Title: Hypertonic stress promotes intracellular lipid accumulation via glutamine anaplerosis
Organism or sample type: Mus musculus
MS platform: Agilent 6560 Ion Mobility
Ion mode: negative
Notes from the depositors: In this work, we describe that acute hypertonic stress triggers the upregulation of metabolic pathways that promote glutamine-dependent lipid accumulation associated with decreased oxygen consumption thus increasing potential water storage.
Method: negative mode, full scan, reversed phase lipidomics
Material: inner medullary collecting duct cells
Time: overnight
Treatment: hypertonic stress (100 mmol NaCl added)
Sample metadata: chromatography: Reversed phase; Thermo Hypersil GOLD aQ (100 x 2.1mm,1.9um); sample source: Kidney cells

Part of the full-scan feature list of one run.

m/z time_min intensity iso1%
785.578 13.44 9.0e3 -
162.982 13.44 8.5e3 -
176.998 13.44 7.8e3 -
827.619 13.46 1.6e4 54
1494.103 13.47 1.8e4 91
1238.040 13.47 8.5e3 98
145.050 13.47 8.1e3 -
106.476 13.51 9.6e3 -
106.675 13.51 9.5e3 -
1264.055 13.51 8.7e3 95
1390.126 13.52 2.3e4 86
624.522 13.52 1.3e4 47
1102.049 13.52 1.2e4 101
593.528 13.52 1.0e4 -
1252.054 13.52 9.6e3 88
1240.054 13.52 8.6e3 94
860.770 13.54 1.9e4 71
688.526 13.54 1.0e4 -
834.756 13.56 1.4e4 66
1469.087 13.56 1.0e4 -
1344.084 13.57 2.4e4 77
772.553 13.57 2.2e4 56
1484.107 13.57 2.1e4 87
1416.138 13.57 1.9e4 95
1364.101 13.57 1.8e4 93
755.549 13.57 1.4e4 -
1110.036 13.59 1.6e4 73
1441.105 13.59 1.0e4 111
1514.097 13.61 1.5e4 96
844.583 13.61 9.6e3 -
185.028 13.61 8.7e3 -
843.599 13.62 1.8e4 -
622.526 13.62 1.1e4 -
957.568 13.64 1.5e4 54
1679.132 13.64 1.1e4 90
1450.878 13.64 1.1e4 87
1322.088 13.64 1.0e4 -
1625.180 13.64 8.3e3 -
820.554 13.66 1.7e4 -
853.636 13.66 1.3e4 -
689.644 13.66 1.2e4 -
1567.122 13.67 1.5e4 82
781.569 13.67 1.5e4 44
826.572 13.67 1.5e4 -
1588.173 13.67 1.1e4 99
1641.134 13.67 1.1e4 -
1578.104 13.69 1.9e4 98
1580.135 13.69 1.2e4 -
1505.111 13.71 2.2e4 -
748.553 13.71 1.8e4 38
1554.139 13.71 1.7e4 88
1479.098 13.71 1.4e4 -
1642.182 13.71 1.3e4 104
667.514 13.71 8.9e3 -
1551.139 13.71 8.9e3 -
773.575 13.72 1.7e4 -
1572.160 13.72 1.5e4 92
610.488 13.72 1.0e4 -
1582.146 13.74 1.1e4 73
291.006 13.74 9.7e3 -
1584.165 13.76 2.2e4 96
908.602 13.76 2.0e4 58
877.584 13.76 2.0e4 58
1626.198 13.76 1.9e4 91
1652.213 13.76 1.2e4 89
455.016 13.76 7.7e3 -
924.594 13.77 2.0e4 56
649.613 13.77 1.5e4 44
823.566 13.77 1.3e4 70
733.674 13.77 8.8e3 -
708.659 13.79 1.7e4 -
837.606 13.79 8.8e3 -
1165.757 13.81 1.9e4 73
1191.772 13.82 1.1e4 70
745.612 13.82 1.0e4 -
1459.115 13.82 9.9e3 -
826.590 13.84 2.3e4 -
1424.048 13.84 1.1e4 91
835.738 13.84 8.9e3 -
906.617 13.84 8.4e3 -
903.598 13.86 1.9e4 56
852.612 13.86 1.2e4 -
862.559 13.86 1.2e4 -
1468.103 13.86 8.8e3 74
715.538 13.86 8.7e3 -
631.603 13.86 8.7e3 -
886.579 13.87 1.2e4 -
624.557 13.87 8.8e3 -
1518.107 13.91 1.6e4 -
1280.081 13.91 1.1e4 -
1506.131 13.92 2.5e4 92
1457.109 13.92 1.6e4 78
1493.094 13.92 1.6e4 -
1558.142 13.94 2.3e4 99
892.642 13.94 2.1e4 53
564.536 13.94 2.1e4 57
1610.196 13.94 1.2e4 101
1255.072 13.94 1.2e4 -
1320.084 13.94 9.2e3 90
902.621 13.94 9.0e3 -
